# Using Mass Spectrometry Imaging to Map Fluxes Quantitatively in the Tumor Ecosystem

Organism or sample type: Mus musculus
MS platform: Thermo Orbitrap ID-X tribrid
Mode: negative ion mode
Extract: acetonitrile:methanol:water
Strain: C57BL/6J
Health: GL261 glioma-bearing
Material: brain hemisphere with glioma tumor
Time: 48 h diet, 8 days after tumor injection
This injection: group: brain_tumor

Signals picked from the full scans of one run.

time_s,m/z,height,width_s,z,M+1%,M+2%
517,89.043,2.6e3,13,-,-,-
517,80.965,2.6e3,31,-,-,-
517,144.975,2.6e3,17,-,-,-
517,369.994,2.5e3,8,-,-,-
517,358.907,2.4e3,17,-,-,-
517,434.833,2.4e3,8,-,-,-
517,124.040,2.3e3,55,-,-,-
517,129.019,2.3e3,11,-,-,-
517,638.813,2.3e3,8,-,-,-
517,388.877,2.3e3,9,-,-,-
517,754.839,2.2e3,8,-,-,-
517,403.832,2.2e3,13,-,-,-
517,116.072,2.2e3,9,-,-,-
517,84.009,2.2e3,8,-,-,-
517,584.938,2.1e3,10,-,-,-
517,242.932,2.1e3,29,-,-,-
517,96.009,2.0e3,30,-,-,-
517,470.854,1.9e3,10,-,-,-
519,90.028,6.2e3,17,-,-,-
519,175.025,5.3e3,8,-,-,-
519,118.918,2.9e3,11,-,-,-
519,154.062,2.1e3,57,-,-,-
519,560.842,1.8e3,21,-,-,-
523,116.928,3.7e4,12,-,-,-
523,194.906,1.4e4,19,-,-,-
523,117.929,2.7e3,19,-,-,-
523,724.824,2.7e3,23,-,-,-
525,177.004,1.5e4,8,1,17,-
525,117.019,5.5e3,10,-,-,-
525,88.988,5.4e3,32,-,-,-
525,210.052,4.0e3,10,-,-,-
525,212.059,3.5e3,10,-,-,-
525,211.056,2.2e3,10,-,-,-
527,133.014,3.6e4,8,1,4,-
527,196.939,3.4e4,12,-,-,-
527,92.034,3.2e4,8,-,-,-
527,94.990,1.7e4,34,-,-,-
527,205.035,1.1e4,10,1,9,7
527,126.905,9.9e3,8,-,-,-
527,157.949,6.8e3,23,-,-,-
